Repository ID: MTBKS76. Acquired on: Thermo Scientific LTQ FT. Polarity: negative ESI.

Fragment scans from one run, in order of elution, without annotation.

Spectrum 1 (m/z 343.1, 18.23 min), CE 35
136.9:5 181.0:100 182.1:10

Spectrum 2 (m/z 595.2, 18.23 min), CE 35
355.1:84 356.1:15 385.0:68 386.0:16 415.1:25 416.2:5 433.0:22 457.1:15 458.2:4 475.0:100 476.1:23 487.1:13 505.0:35 506.2:6 547.1:13 548.2:5 577.1:19 578.1:6

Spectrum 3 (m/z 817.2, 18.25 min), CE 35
565.4:1 594.9:5 607.1:2 608.1:2 653.2:6 654.0:2 655.6:1 724.9:2 726.9:1 749.1:2 768.9:2 769.8:4 771.0:100 795.1:11 796.2:3 797.1:2

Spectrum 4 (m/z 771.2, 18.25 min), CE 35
301.1:3 463.0:2 609.1:100 610.0:29

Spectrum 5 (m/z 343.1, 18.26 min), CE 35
137.0:5 179.1:1 180.9:100 181.9:9

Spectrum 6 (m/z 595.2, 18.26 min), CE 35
355.1:83 356.1:16 385.0:72 386.1:13 415.0:26 416.1:4 433.2:19 457.0:21 458.0:5 475.0:100 476.0:21 487.1:12 505.0:33 506.1:8 547.1:18 548.1:5 577.1:17 578.2:5

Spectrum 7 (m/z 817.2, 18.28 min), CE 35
433.1:2 595.0:4 607.1:2 608.1:2 653.1:3 654.3:1 655.0:2 724.7:1 726.6:1 768.0:3 768.9:2 771.1:100 773.3:2 794.5:2 795.2:8 796.1:3 797.2:3

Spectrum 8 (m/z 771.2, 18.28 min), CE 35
301.0:3 463.1:2 609.0:100 610.0:24

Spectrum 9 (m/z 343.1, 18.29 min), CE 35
137.0:5 180.9:100 181.9:9

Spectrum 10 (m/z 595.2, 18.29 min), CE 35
355.0:97 356.1:13 385.1:69 386.1:14 415.1:24 416.1:6 433.0:16 457.1:21 458.1:6 475.0:100 476.1:19 487.0:15 505.1:32 506.1:7 547.1:24 548.1:10 577.0:20 578.1:5

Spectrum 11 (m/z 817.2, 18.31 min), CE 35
433.2:3 465.3:1 594.9:3 607.1:2 608.3:3 653.1:2 654.6:1 717.8:1 725.2:2 726.3:2 768.9:4 769.8:8 771.1:100 773.3:2 795.1:9 796.3:3 797.1:4 799.0:1

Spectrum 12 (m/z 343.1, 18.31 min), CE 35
137.1:6 181.0:100 182.0:10

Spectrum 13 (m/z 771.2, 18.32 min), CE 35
301.0:3 463.1:3 609.1:100 610.1:30

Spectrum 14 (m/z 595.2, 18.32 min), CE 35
355.0:92 356.0:19 385.0:72 386.1:17 415.1:24 416.1:5 433.0:19 457.0:20 475.0:100 476.0:22 487.0:14 505.1:32 506.1:7 547.1:39 548.1:11 549.0:5 577.0:19 578.2:6

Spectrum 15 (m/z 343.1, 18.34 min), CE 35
136.9:5 179.0:1 181.0:100 182.1:9

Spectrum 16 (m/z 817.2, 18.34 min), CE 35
433.1:4 466.1:2 472.1:2 595.1:11 607.0:3 608.0:4 633.2:2 653.0:6 725.2:1 768.9:4 769.9:9 771.0:100 771.8:2 773.1:3 795.1:11 796.1:3 796.9:3 798.9:2

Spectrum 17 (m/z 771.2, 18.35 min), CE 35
301.0:2 463.1:2 609.0:100 610.1:27

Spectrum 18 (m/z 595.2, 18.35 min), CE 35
355.0:98 356.0:21 385.1:82 386.1:16 415.1:27 416.1:6 433.0:22 457.0:25 458.1:6 475.0:100 476.0:26 487.1:15 505.0:35 506.1:11 547.1:56 548.1:19 549.1:9 577.1:19

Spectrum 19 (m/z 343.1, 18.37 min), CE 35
137.0:5 179.0:2 180.9:100 182.0:8

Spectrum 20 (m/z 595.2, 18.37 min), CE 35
355.0:95 356.1:17 385.0:75 386.1:16 415.1:25 416.1:7 433.0:23 457.0:17 475.0:100 476.0:23 487.1:14 505.0:31 506.0:9 547.1:55 548.1:21 549.0:7 577.1:20 578.0:7

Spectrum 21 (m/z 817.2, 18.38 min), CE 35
302.9:5 433.3:3 434.2:3 451.6:2 465.1:4 466.2:2 594.2:4 595.1:9 596.0:4 608.1:6 653.1:5 654.9:3 768.9:4 769.8:8 771.1:100 772.1:3 773.2:6 795.4:8

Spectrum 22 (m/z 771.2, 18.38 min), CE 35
301.1:3 463.1:2 609.0:100 610.1:28 723.9:1 725.0:1

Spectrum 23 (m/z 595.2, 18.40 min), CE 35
355.1:89 356.0:20 385.0:71 386.2:16 415.1:29 416.1:7 433.1:21 457.2:21 475.0:100 476.1:24 487.1:12 505.0:31 506.0:8 547.1:61 548.2:26 549.2:8 577.1:17 578.1:6

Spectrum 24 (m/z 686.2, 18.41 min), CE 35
465.1:5 565.0:100 566.1:3

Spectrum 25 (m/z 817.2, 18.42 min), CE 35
285.0:9 303.1:10 433.0:20 464.9:21 466.0:14 467.1:6 565.1:6 595.0:35 595.8:6 596.9:17 608.1:11 653.1:13 726.8:9 747.4:7 769.8:63 771.1:100 772.8:15 795.0:8

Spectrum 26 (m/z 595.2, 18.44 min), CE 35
355.0:94 356.1:20 375.1:9 385.1:88 386.1:16 415.1:24 416.1:7 433.0:22 457.1:22 475.0:100 476.1:25 487.0:16 505.1:35 506.2:9 547.1:69 548.1:18 549.0:13 577.0:23

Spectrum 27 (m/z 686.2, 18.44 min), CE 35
359.2:1 465.0:8 466.1:1 565.0:100 566.1:3

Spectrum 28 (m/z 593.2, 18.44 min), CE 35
207.1:1 304.1:1 355.1:1 385.2:1 471.1:2 524.8:2 533.8:2 536.0:1 545.3:2 547.1:100 548.1:19

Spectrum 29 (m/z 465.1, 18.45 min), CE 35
285.0:7 302.9:100 304.0:1 340.9:2 406.8:2 447.0:1

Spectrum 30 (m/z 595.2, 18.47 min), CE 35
355.1:100 356.1:20 385.1:87 386.1:15 415.1:32 416.0:7 433.0:24 457.1:25 475.0:97 476.1:25 487.0:16 505.0:34 506.0:9 547.1:63 548.1:23 549.0:10 577.0:25 578.1:8
